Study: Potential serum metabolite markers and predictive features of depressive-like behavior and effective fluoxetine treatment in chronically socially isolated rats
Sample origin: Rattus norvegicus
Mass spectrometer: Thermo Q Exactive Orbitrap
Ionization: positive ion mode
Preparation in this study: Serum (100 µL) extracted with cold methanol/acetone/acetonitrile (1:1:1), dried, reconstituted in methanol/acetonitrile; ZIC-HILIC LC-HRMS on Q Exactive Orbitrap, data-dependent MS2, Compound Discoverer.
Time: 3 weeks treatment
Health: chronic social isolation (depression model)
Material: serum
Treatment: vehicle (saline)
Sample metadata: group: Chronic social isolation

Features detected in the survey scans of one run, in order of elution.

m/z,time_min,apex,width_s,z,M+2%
153.0106,22.91,3.4e5,33,-,-
169.9769,22.91,3.2e5,36,-,-
155.9735,22.91,3.0e5,33,-,-
195.0050,22.91,3.0e5,30,-,-
157.0056,22.91,2.5e5,30,-,-
114.0548,22.91,2.4e5,20,-,-
137.9871,22.91,2.0e5,36,-,-
152.9945,22.91,1.9e5,33,-,-
113.9632,22.91,1.9e5,33,-,-
88.1118,22.91,1.8e5,669,-,-
183.9851,22.91,1.0e5,33,-,-
216.0062,22.91,9.3e4,40,-,-
158.0961,22.91,7.5e4,353,-,-
179.0136,22.91,6.3e4,36,-,-
215.9793,22.91,3.7e4,36,-,-
243.0168,22.91,3.4e4,43,-,-
238.0823,22.91,3.4e4,119,-,-
109.0221,22.91,3.2e4,26,-,-
326.9188,22.91,3.2e4,23,-,-
182.0088,22.91,3.1e4,122,-,-
178.0262,22.91,2.9e4,30,-,-
238.0794,22.91,2.7e4,63,-,-
153.9783,22.91,2.7e4,30,-,-
215.0108,22.91,2.6e4,30,-,-
202.1222,22.91,2.5e4,366,-,-
358.8744,22.91,2.3e4,16,-,-
167.9817,22.96,2.1e4,26,-,-
224.0111,23.02,1.3e6,30,1,-
196.0163,23.02,7.6e5,30,-,-
141.9579,23.02,3.9e5,17,-,-
328.9143,23.02,2.1e5,26,1,-
238.0267,23.02,1.6e5,33,-,-
342.9299,23.02,1.1e5,26,-,-
222.0158,23.02,7.2e4,30,-,-
331.9139,23.02,6.5e4,30,-,-
155.9902,23.02,6.1e4,33,-,-
100.0782,23.02,5.5e4,30,-,-
194.0210,23.02,5.0e4,33,-,-
183.9816,23.02,4.3e4,30,-,-
372.9404,23.02,4.3e4,30,-,-
130.5331,23.02,4.3e4,30,-,-
194.0372,23.02,3.8e4,40,-,-
198.0320,23.02,3.6e4,30,-,-
181.9927,23.02,3.3e4,36,-,-
318.8857,23.02,2.9e4,40,-,-
250.9717,23.02,2.7e4,46,-,-
96.9602,23.02,2.5e4,33,-,-
61.0398,23.07,1.4e6,398,-,-
90.0548,23.07,5.4e5,40,-,-
84.0572,23.07,4.6e5,20,-,-
114.0660,23.07,4.3e5,59,-,-
60.0558,23.07,3.2e5,92,-,-
141.1132,23.07,2.9e5,76,-,-
198.0041,23.07,2.6e5,36,-,-
201.9904,23.07,2.5e5,40,-,-
61.0286,23.07,2.0e5,323,-,-
209.9455,23.07,1.4e5,40,-,-
128.1067,23.07,1.3e5,43,-,-
155.9932,23.07,1.1e5,33,-,-
213.9824,23.07,1.1e5,43,-,-
111.9841,23.07,1.1e5,33,-,-
155.1176,23.07,9.9e4,701,-,-
238.1114,23.07,8.9e4,550,-,-
122.0790,23.07,8.1e4,582,-,-
391.2833,23.07,6.9e4,320,-,-
178.1222,23.07,5.8e4,99,-,-
100.0789,23.07,5.5e4,46,-,-
182.9761,23.07,4.8e4,30,-,-
251.1849,23.07,4.4e4,556,-,-
112.0755,23.07,4.3e4,270,-,-
402.9010,23.07,4.1e4,43,-,-
89.5064,23.07,4.0e4,26,-,-
226.1642,23.07,3.4e4,46,-,-
217.1042,23.07,3.4e4,99,-,-
312.9421,23.07,3.4e4,46,-,-
205.0411,23.07,2.7e4,76,-,-
199.9748,23.07,2.6e4,40,-,-
151.0153,23.07,2.3e4,26,-,-
345.9297,23.07,2.3e4,23,-,-
241.0010,23.07,2.2e4,36,-,-
118.0860,23.13,1.4e6,76,-,-
144.9819,23.13,1.2e6,86,-,-
88.0755,23.13,1.2e6,302,-,-
123.0550,23.13,7.8e5,63,1,-
90.0912,23.13,7.0e5,76,-,-
130.1587,23.13,6.6e5,23,1,-
116.0704,23.13,6.1e5,162,-,-
125.0150,23.13,6.0e5,717,-,-
114.0911,23.13,3.1e5,56,-,-
173.0781,23.13,3.0e5,504,-,-
72.0807,23.13,2.8e5,171,1,-
194.1172,23.13,2.5e5,770,-,-
127.0120,23.13,2.0e5,675,1,-
124.0391,23.13,1.9e5,606,-,-
168.1227,23.13,1.5e5,533,-,-
69.0447,23.13,1.3e5,563,-,-
256.2992,23.13,1.2e5,691,-,-
208.0600,23.13,1.1e5,543,-,-
371.3144,23.13,6.6e4,504,-,-
199.1800,23.13,6.3e4,320,-,-
228.2318,23.13,6.0e4,267,-,-
163.0305,23.13,5.0e4,550,-,-
239.0967,23.13,4.9e4,303,-,-
158.1537,23.13,3.4e4,517,-,-
213.1593,23.13,3.3e4,106,-,-
151.0862,23.13,2.9e4,33,-,-
132.1016,23.18,6.6e5,56,-,-
166.0415,23.18,5.2e5,889,1,-
130.0860,23.18,3.6e5,168,-,-
195.1224,23.18,3.2e5,714,1,6
102.0548,23.18,2.9e5,66,-,-
151.0962,23.18,2.1e5,586,-,-
75.0916,23.18,1.9e5,23,-,-
100.1118,23.18,1.1e5,586,-,-
393.2965,23.18,1.0e5,119,1,-
189.0729,23.18,7.1e4,102,-,-
249.1049,23.18,5.4e4,53,-,-
123.0805,23.18,5.2e4,349,-,-
117.1020,23.18,2.8e4,56,-,-
200.1276,23.18,2.7e4,56,-,-
225.1956,23.18,2.4e4,372,-,-
222.1484,23.18,2.3e4,586,-,-
115.0539,23.18,2.2e4,194,-,-
187.1261,23.18,2.2e4,185,-,-
191.9616,23.18,2.2e4,50,-,-
96.0442,23.24,1.5e5,606,-,-
105.0697,23.24,2.9e4,345,-,-
235.0892,23.24,2.7e4,63,-,-
234.9271,23.24,2.7e4,69,-,-
133.0856,23.24,2.6e4,106,-,-
232.9882,23.24,2.3e4,30,-,-
89.0789,23.29,5.7e4,636,-,-
123.0551,23.35,6.9e5,20,-,-
236.0831,23.35,4.9e4,553,-,-
186.0183,23.40,2.4e4,83,-,-
83.0681,23.46,5.6e4,20,-,-
84.0573,23.51,3.7e5,40,-,-
372.3180,23.51,2.2e4,234,-,-
270.9768,23.51,2.1e4,194,-,-
130.1588,23.57,5.5e5,49,-,-
123.0912,23.57,2.2e4,59,-,-
147.1682,23.68,2.3e4,86,-,-
61.0398,23.73,1.2e6,13,-,-
216.9223,23.73,2.4e4,69,-,-
61.0399,23.84,1.0e6,16,-,-
118.0860,24.01,1.2e6,17,-,-
123.0551,24.01,7.2e5,17,-,-
141.1132,24.01,2.7e5,26,-,-
135.0025,24.01,1.0e5,234,-,-
232.1116,24.01,5.7e4,560,-,-
89.0707,24.06,6.1e4,731,-,-
83.0398,24.06,3.4e4,36,-,-
74.0963,24.17,1.7e6,10,-,-
123.0551,24.17,6.9e5,119,-,-
90.0912,24.17,6.4e5,135,-,-
114.0660,24.17,3.4e5,40,-,-
141.1132,24.17,2.3e5,20,-,-
83.0519,24.17,6.0e4,46,-,-
84.0573,24.23,4.0e5,17,-,-
190.9790,24.23,3.9e5,30,-,-
192.9759,24.23,2.1e5,30,1,62
82.0480,24.23,1.9e5,46,-,-
204.9946,24.23,1.0e5,30,-,-
206.9914,24.23,6.0e4,30,-,-
208.9903,24.23,4.4e4,23,-,-
83.0805,24.23,3.9e4,69,-,-
149.9523,24.23,2.6e4,30,-,-
74.0964,24.28,1.6e6,33,-,-
64.0159,24.28,9.0e5,76,-,-
83.0398,24.28,4.1e4,66,-,-
132.1017,24.39,5.7e5,53,-,-
83.0804,24.39,4.2e4,26,-,-
195.9932,24.39,4.2e4,26,-,-
60.0559,24.45,2.4e5,23,-,-
83.0687,24.45,7.3e4,33,-,-
183.9885,24.45,4.7e4,112,-,-
238.0267,24.45,2.7e4,82,-,-
191.9823,24.45,2.2e4,30,-,-
104.0704,24.50,2.2e5,20,-,-
104.1068,24.56,1.7e6,13,-,-
90.0550,24.61,3.1e5,23,-,-
83.0577,24.72,4.1e5,63,-,-
114.0660,24.72,3.1e5,20,-,-
83.0518,24.72,8.3e4,23,-,-
84.0572,24.83,4.1e5,26,-,-
177.0463,24.83,2.1e4,69,-,-
144.9819,24.89,8.7e5,92,-,-
223.9879,24.89,1.1e5,30,-,-
167.9982,24.89,6.1e4,16,-,-
354.9308,24.89,3.6e4,23,-,-
178.9904,24.89,2.7e4,53,-,-
153.9930,24.94,7.4e4,46,-,-
100.0788,24.94,2.8e4,76,-,-
181.9878,24.99,3.7e5,46,1,-
74.0599,24.99,3.7e5,36,-,-
196.0036,24.99,1.2e5,46,-,-
223.0144,24.99,3.1e4,43,-,-
61.0398,25.05,1.2e6,92,-,-
118.0860,25.05,1.1e6,66,-,-
64.0159,25.05,7.8e5,16,-,-
